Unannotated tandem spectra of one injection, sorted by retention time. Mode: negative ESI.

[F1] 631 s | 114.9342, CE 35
| MZ | rel_int |
| ----- | ----- |
| 68.9954 | 6 |
| 97.9309 | 100 |
| 114.9336 | 87 |

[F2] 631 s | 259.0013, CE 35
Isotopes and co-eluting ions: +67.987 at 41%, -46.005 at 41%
| MZ | rel_int |
| ----- | ----- |
| 154.9920 | 100 |
| 170.9870 | 14 |
| 174.9981 | 63 |
| 190.9918 | 20 |
| 192.9886 | 35 |
| 198.9825 | 11 |
| 218.9869 | 23 |
| 230.9854 | 17 |
| 238.9932 | 19 |
| 258.9996 | 12 |

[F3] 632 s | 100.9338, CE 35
| MZ | rel_int |
| ----- | ----- |
| 78.0033 | 3 |
| 83.9305 | 4 |
| 84.9307 | 100 |

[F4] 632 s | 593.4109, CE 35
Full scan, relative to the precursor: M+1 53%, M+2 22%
| MZ | rel_int |
| ----- | ----- |
| 112.9855 | 49 |
| 293.8766 | 53 |
| 303.1807 | 54 |
| 338.9858 | 60 |
| 340.8084 | 52 |
| 342.9799 | 53 |
| 368.9971 | 55 |
| 388.9799 | 56 |
| 389.0038 | 58 |
| 547.4025 | 100 |

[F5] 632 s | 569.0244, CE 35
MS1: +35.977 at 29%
| MZ | rel_int |
| ----- | ----- |
| 165.8070 | 11 |
| 288.9894 | 12 |
| 314.9864 | 21 |
| 344.1610 | 11 |
| 364.9819 | 100 |
| 384.9884 | 76 |
| 387.9035 | 10 |
| 404.9944 | 49 |
| 425.0020 | 38 |
| 445.0060 | 20 |

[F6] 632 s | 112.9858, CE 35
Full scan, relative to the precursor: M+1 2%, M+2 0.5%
| MZ | rel_int |
| ----- | ----- |
| 68.9954 | 100 |
| 112.9852 | 3 |

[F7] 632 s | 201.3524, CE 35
| MZ | rel_int |
| ----- | ----- |
| 99.9255 | 81 |
| 100.9258 | 8 |
| 104.9954 | 8 |
| 116.9282 | 100 |
| 132.9905 | 9 |
| 139.1126 | 5 |
| 160.9852 | 7 |
| 161.0018 | 8 |
| 180.9910 | 12 |
| 181.0081 | 6 |

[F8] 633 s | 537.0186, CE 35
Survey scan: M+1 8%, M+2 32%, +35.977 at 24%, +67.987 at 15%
| MZ | rel_int |
| ----- | ----- |
| 302.9853 | 17 |
| 322.9914 | 9 |
| 352.9819 | 100 |
| 372.9881 | 78 |
| 392.9943 | 44 |
| 413.0010 | 32 |
| 433.0071 | 15 |
| 436.9823 | 11 |
| 456.9885 | 8 |
| 537.0137 | 23 |

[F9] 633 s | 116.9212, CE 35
| MZ | rel_int |
| ----- | ----- |
| 99.9255 | 100 |
| 100.9256 | 7 |

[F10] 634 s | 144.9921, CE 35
| MZ | rel_int |
| ----- | ----- |
| 83.9306 | 4 |
| 99.9256 | 12 |
| 100.9333 | 100 |
| 116.9282 | 4 |

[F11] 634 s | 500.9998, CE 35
| MZ | rel_int |
| ----- | ----- |
| 290.9849 | 96 |
| 296.9945 | 40 |
| 317.0014 | 54 |
| 328.9827 | 57 |
| 337.0071 | 54 |
| 356.9767 | 100 |
| 357.0134 | 52 |
| 376.9827 | 86 |
| 396.9885 | 73 |
| 400.9823 | 55 |

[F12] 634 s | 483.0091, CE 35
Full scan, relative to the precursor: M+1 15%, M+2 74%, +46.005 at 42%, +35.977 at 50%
| MZ | rel_int |
| ----- | ----- |
| 272.9949 | 29 |
| 279.0044 | 34 |
| 290.9854 | 88 |
| 310.9918 | 28 |
| 318.9806 | 100 |
| 338.9868 | 99 |
| 358.9927 | 87 |
| 378.9994 | 41 |
| 402.9791 | 51 |
| 483.0100 | 43 |

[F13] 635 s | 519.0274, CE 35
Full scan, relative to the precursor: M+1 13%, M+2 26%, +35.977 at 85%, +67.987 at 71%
| MZ | rel_int |
| ----- | ----- |
| 278.9850 | 17 |
| 314.9854 | 73 |
| 328.9819 | 48 |
| 334.9917 | 95 |
| 354.9977 | 100 |
| 366.9799 | 14 |
| 375.0038 | 41 |
| 394.9727 | 14 |
| 395.0105 | 30 |
| 414.9798 | 13 |

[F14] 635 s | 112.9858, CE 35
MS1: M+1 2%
| MZ | rel_int |
| ----- | ----- |
| 68.9954 | 100 |
| 112.9851 | 3 |

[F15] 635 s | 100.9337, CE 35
| MZ | rel_int |
| ----- | ----- |
| 83.9305 | 40 |
| 100.9332 | 100 |

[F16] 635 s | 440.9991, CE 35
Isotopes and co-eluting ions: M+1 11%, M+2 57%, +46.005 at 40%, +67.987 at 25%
| MZ | rel_int |
| ----- | ----- |
| 266.9854 | 48 |
| 312.9894 | 19 |
| 314.9865 | 21 |
| 316.9823 | 100 |
| 336.9891 | 37 |
| 340.9833 | 22 |
| 352.9823 | 20 |
| 380.9765 | 29 |
| 400.9826 | 37 |
| 440.9978 | 48 |

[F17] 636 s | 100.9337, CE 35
| MZ | rel_int |
| ----- | ----- |
| 56.9740 | 3 |
| 58.0295 | 5 |
| 72.0312 | 3 |
| 78.9894 | 3 |
| 83.9305 | 5 |
| 84.9306 | 100 |
| 95.0227 | 3 |

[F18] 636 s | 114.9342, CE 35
| MZ | rel_int |
| ----- | ----- |
| 66.9986 | 2 |
| 68.9954 | 9 |
| 97.9309 | 100 |
| 114.9335 | 89 |

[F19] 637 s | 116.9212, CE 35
| MZ | rel_int |
| ----- | ----- |
| 99.9254 | 100 |
| 100.9255 | 7 |

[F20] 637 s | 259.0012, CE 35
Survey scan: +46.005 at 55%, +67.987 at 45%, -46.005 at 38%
| MZ | rel_int |
| ----- | ----- |
| 68.9955 | 10 |
| 154.9921 | 100 |
| 174.9982 | 57 |
| 190.9926 | 11 |
| 192.9887 | 25 |
| 195.0053 | 13 |
| 218.9867 | 23 |
| 230.9856 | 10 |
| 238.9933 | 15 |
| 258.9992 | 15 |

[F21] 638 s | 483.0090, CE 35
| MZ | rel_int |
| ----- | ----- |
| 279.0045 | 23 |
| 290.9850 | 69 |
| 299.0108 | 27 |
| 318.9801 | 100 |
| 338.9862 | 83 |
| 358.9918 | 50 |
| 362.9865 | 21 |
| 379.0005 | 22 |
| 402.9787 | 59 |
| 422.9848 | 31 |

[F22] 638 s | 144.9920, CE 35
| MZ | rel_int |
| ----- | ----- |
| 83.9305 | 3 |
| 99.9255 | 11 |
| 100.9332 | 100 |
| 116.9281 | 4 |

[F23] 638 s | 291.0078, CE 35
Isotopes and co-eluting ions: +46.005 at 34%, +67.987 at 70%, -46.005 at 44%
| MZ | rel_int |
| ----- | ----- |
| 116.9953 | 32 |
| 166.9919 | 63 |
| 186.9983 | 100 |
| 202.9922 | 21 |
| 204.9885 | 28 |
| 207.0042 | 44 |
| 230.9872 | 17 |
| 250.9933 | 21 |
| 270.9807 | 26 |
| 270.9985 | 14 |

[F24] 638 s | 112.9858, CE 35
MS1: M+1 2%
| MZ | rel_int |
| ----- | ----- |
| 68.9954 | 100 |
| 112.9852 | 3 |

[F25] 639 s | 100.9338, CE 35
| MZ | rel_int |
| ----- | ----- |
| 83.9305 | 39 |
| 100.9332 | 100 |

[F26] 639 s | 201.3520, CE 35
| MZ | rel_int |
| ----- | ----- |
| 94.9934 | 6 |
| 99.9253 | 71 |
| 100.9254 | 8 |
| 104.9955 | 5 |
| 116.9280 | 100 |
| 132.9902 | 6 |
| 140.9951 | 6 |
| 160.9850 | 7 |
| 161.0016 | 8 |
| 180.9908 | 9 |

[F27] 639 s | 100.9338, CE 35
| MZ | rel_int |
| ----- | ----- |
| 74.0245 | 4 |
| 83.9307 | 8 |
| 84.9307 | 100 |
| 88.9383 | 3 |
| 90.9104 | 3 |

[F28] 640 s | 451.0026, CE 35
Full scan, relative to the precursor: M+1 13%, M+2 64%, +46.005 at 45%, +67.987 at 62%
| MZ | rel_int |
| ----- | ----- |
| 267.0040 | 42 |
| 278.9852 | 43 |
| 287.0100 | 47 |
| 306.9806 | 80 |
| 326.9862 | 89 |
| 346.9922 | 61 |
| 370.9915 | 47 |
| 390.9789 | 100 |
| 410.9856 | 62 |
| 430.9918 | 46 |

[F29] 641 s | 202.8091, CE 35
| MZ | rel_int |
| ----- | ----- |
| 100.9333 | 35 |
| 104.9955 | 9 |
| 108.9904 | 9 |
| 116.9953 | 100 |
| 117.9283 | 23 |
| 119.0112 | 11 |
| 154.9920 | 36 |
| 182.9871 | 52 |
| 183.0054 | 10 |
| 187.8249 | 8 |

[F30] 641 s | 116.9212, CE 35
| MZ | rel_int |
| ----- | ----- |
| 99.9254 | 100 |
| 100.9255 | 7 |

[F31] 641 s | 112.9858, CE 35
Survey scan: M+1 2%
| MZ | rel_int |
| ----- | ----- |
| 68.9954 | 100 |
| 112.9852 | 3 |

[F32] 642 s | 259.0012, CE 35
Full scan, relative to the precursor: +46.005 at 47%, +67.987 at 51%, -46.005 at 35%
| MZ | rel_int |
| ----- | ----- |
| 140.9954 | 10 |
| 154.9923 | 100 |
| 170.9871 | 10 |
| 174.9983 | 56 |
| 190.9923 | 15 |
| 192.9890 | 20 |
| 218.9872 | 21 |
| 230.9853 | 16 |
| 238.9935 | 20 |
| 259.0000 | 15 |

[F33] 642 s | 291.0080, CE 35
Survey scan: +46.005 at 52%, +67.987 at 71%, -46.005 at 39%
| MZ | rel_int |
| ----- | ----- |
| 116.9953 | 52 |
| 166.9919 | 74 |
| 186.9982 | 100 |
| 202.9923 | 21 |
| 204.9887 | 22 |
| 207.0039 | 34 |
| 230.9876 | 17 |
| 250.9932 | 18 |
| 270.9806 | 20 |
| 270.9988 | 14 |

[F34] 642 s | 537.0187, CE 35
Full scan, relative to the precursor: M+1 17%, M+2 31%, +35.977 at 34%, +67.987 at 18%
| MZ | rel_int |
| ----- | ----- |
| 302.9869 | 15 |
| 322.9922 | 12 |
| 340.9827 | 9 |
| 352.9825 | 100 |
| 372.9887 | 70 |
| 392.9953 | 54 |
| 413.0012 | 28 |
| 416.9763 | 10 |
| 433.0081 | 11 |
| 537.0150 | 17 |

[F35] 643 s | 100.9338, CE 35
| MZ | rel_int |
| ----- | ----- |
| 83.9305 | 38 |
| 100.9332 | 100 |

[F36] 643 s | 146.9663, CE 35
| MZ | rel_int |
| ----- | ----- |
| 61.9880 | 100 |
| 68.9955 | 6 |
| 84.9384 | 10 |
| 85.9290 | 3 |
| 99.9255 | 4 |
| 100.9333 | 26 |
| 101.9238 | 8 |
| 101.9334 | 4 |
| 102.9317 | 87 |
| 102.9375 | 21 |

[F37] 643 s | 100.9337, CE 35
| MZ | rel_int |
| ----- | ----- |
| 57.0343 | 3 |
| 58.0294 | 3 |
| 69.9342 | 3 |
| 84.9306 | 100 |

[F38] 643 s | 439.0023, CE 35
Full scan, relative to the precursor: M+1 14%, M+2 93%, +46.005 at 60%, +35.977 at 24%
| MZ | rel_int |
| ----- | ----- |
| 228.9890 | 51 |
| 266.9856 | 76 |
| 309.9836 | 42 |
| 314.9861 | 51 |
| 330.9800 | 39 |
| 334.9930 | 37 |
| 338.9856 | 64 |
| 358.9922 | 55 |
| 378.9792 | 100 |
| 398.9860 | 47 |

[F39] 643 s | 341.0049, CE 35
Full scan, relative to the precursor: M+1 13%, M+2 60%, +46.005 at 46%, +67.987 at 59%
| MZ | rel_int |
| ----- | ----- |
| 216.9885 | 100 |
| 236.9951 | 74 |
| 252.9887 | 19 |
| 254.9859 | 34 |
| 257.0018 | 24 |
| 280.9839 | 30 |
| 300.9901 | 32 |
| 320.9774 | 18 |
| 320.9967 | 22 |
| 341.0031 | 20 |

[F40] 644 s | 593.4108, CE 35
| MZ | rel_int |
| ----- | ----- |
| 303.1805 | 49 |
| 314.9855 | 59 |
| 320.9960 | 60 |
| 321.1910 | 50 |
| 342.9807 | 70 |
| 348.9890 | 60 |
| 368.9945 | 54 |
| 429.0175 | 48 |
| 448.9826 | 46 |
| 547.4014 | 100 |

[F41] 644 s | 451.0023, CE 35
| MZ | rel_int |
| ----- | ----- |
| 240.9892 | 29 |
| 278.9856 | 37 |
| 287.0103 | 26 |
| 306.9804 | 76 |
| 326.9868 | 58 |
| 346.9931 | 44 |
| 370.9919 | 25 |
| 390.9793 | 100 |
| 410.9857 | 49 |
| 450.9999 | 47 |

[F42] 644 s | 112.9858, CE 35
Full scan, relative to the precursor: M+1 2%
| MZ | rel_int |
| ----- | ----- |
| 68.9954 | 100 |
| 112.9852 | 3 |

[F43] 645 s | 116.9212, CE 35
| MZ | rel_int |
| ----- | ----- |
| 99.9254 | 100 |
| 100.9255 | 7 |

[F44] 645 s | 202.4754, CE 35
| MZ | rel_int |
| ----- | ----- |
| 99.0046 | 5 |
| 99.9253 | 21 |
| 100.9255 | 10 |
| 100.9332 | 20 |
| 116.9280 | 100 |
| 116.9952 | 47 |
| 117.9280 | 13 |
| 132.9902 | 6 |
| 154.9921 | 26 |
| 182.9870 | 33 |

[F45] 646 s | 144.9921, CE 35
| MZ | rel_int |
| ----- | ----- |
| 83.9305 | 3 |
| 99.9254 | 10 |
| 100.9332 | 100 |
| 116.9281 | 4 |

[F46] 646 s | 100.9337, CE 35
| MZ | rel_int |
| ----- | ----- |
| 83.9305 | 40 |
| 100.9333 | 100 |

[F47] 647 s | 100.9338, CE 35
| MZ | rel_int |
| ----- | ----- |
| 57.0343 | 4 |
| 58.0294 | 5 |
| 83.9306 | 5 |
| 84.9307 | 100 |

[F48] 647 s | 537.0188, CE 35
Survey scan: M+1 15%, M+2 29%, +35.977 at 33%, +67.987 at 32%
| MZ | rel_int |
| ----- | ----- |
| 324.9889 | 10 |
| 352.9821 | 100 |
| 366.9782 | 12 |
| 372.9880 | 89 |
| 388.9822 | 10 |
| 392.9942 | 55 |
| 413.0003 | 34 |
| 436.9835 | 17 |
| 497.0035 | 11 |
| 537.0189 | 12 |

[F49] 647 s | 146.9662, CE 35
| MZ | rel_int |
| ----- | ----- |
| 61.9880 | 100 |
| 68.9954 | 7 |
| 84.9384 | 8 |
| 85.9289 | 3 |
| 99.9256 | 3 |
| 100.9333 | 26 |
| 101.9239 | 10 |
| 101.9335 | 5 |
| 102.9317 | 79 |
| 102.9376 | 18 |

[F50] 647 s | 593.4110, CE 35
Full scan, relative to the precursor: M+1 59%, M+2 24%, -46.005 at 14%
| MZ | rel_int |
| ----- | ----- |
| 105.0589 | 49 |
| 196.8410 | 49 |
| 284.2741 | 50 |
| 341.0012 | 54 |
| 368.9951 | 73 |
| 448.9896 | 48 |
| 475.0101 | 49 |
| 492.9889 | 58 |
| 547.4025 | 100 |
| 573.0329 | 62 |

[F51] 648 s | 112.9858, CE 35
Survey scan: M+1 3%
| MZ | rel_int |
| ----- | ----- |
| 68.9954 | 100 |
| 112.9852 | 4 |

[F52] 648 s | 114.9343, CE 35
| MZ | rel_int |
| ----- | ----- |
| 68.9953 | 8 |
| 71.0134 | 2 |
| 97.9308 | 100 |
| 114.9335 | 84 |

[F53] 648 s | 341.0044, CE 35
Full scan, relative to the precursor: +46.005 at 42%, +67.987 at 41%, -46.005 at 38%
| MZ | rel_int |
| ----- | ----- |
| 216.9886 | 100 |
| 236.9952 | 60 |
| 252.9889 | 33 |
| 254.9861 | 32 |
| 257.0018 | 25 |
| 280.9838 | 27 |
| 300.9899 | 32 |
| 320.9778 | 22 |
| 320.9969 | 26 |
| 341.0031 | 31 |

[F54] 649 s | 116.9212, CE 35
| MZ | rel_int |
| ----- | ----- |
| 99.9255 | 100 |
| 100.9256 | 7 |

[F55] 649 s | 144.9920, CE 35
| MZ | rel_int |
| ----- | ----- |
| 83.9306 | 3 |
| 99.9256 | 11 |
| 100.9332 | 100 |
| 116.9282 | 4 |

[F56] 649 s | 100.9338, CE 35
| MZ | rel_int |
| ----- | ----- |
| 83.9305 | 41 |
| 100.9332 | 100 |

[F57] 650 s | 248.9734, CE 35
| MZ | rel_int |
| ----- | ----- |
| 92.9953 | 3 |
| 112.9852 | 16 |
| 116.9952 | 10 |
| 140.9953 | 5 |
| 164.9965 | 5 |
| 182.9870 | 3 |
| 188.9966 | 4 |
| 209.0022 | 6 |
| 228.9890 | 13 |
| 248.9725 | 100 |

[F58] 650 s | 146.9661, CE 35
| MZ | rel_int |
| ----- | ----- |
| 61.9880 | 100 |
| 68.9954 | 7 |
| 84.9383 | 9 |
| 85.9288 | 3 |
| 99.9254 | 3 |
| 100.9332 | 29 |
| 101.9237 | 8 |
| 101.9334 | 3 |
| 102.9316 | 81 |
| 102.9375 | 18 |

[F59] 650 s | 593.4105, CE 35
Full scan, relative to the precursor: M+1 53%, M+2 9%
| MZ | rel_int |
| ----- | ----- |
| 121.9041 | 23 |
| 192.8786 | 23 |
| 303.1818 | 48 |
| 320.9951 | 42 |
| 321.1903 | 33 |
| 340.9829 | 27 |
| 342.9797 | 43 |
| 352.9817 | 31 |
| 362.9863 | 28 |
| 547.4032 | 100 |

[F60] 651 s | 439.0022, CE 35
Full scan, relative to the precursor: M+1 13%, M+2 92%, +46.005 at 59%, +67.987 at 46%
| MZ | rel_int |
| ----- | ----- |
| 170.9866 | 35 |
| 244.9836 | 31 |
| 266.9851 | 53 |
| 294.9802 | 48 |
| 314.9862 | 47 |
| 334.9933 | 34 |
| 338.9860 | 55 |
| 358.9928 | 53 |
| 378.9789 | 100 |
| 398.9856 | 52 |

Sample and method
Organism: Homo sapiens
MS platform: Thermo Orbitrap Fusion Lumos Tribrid
Material: pre-infusion CD19 CAR-T cells
Method: reversed-phase negative mode
Clinical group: leukemia
Sample: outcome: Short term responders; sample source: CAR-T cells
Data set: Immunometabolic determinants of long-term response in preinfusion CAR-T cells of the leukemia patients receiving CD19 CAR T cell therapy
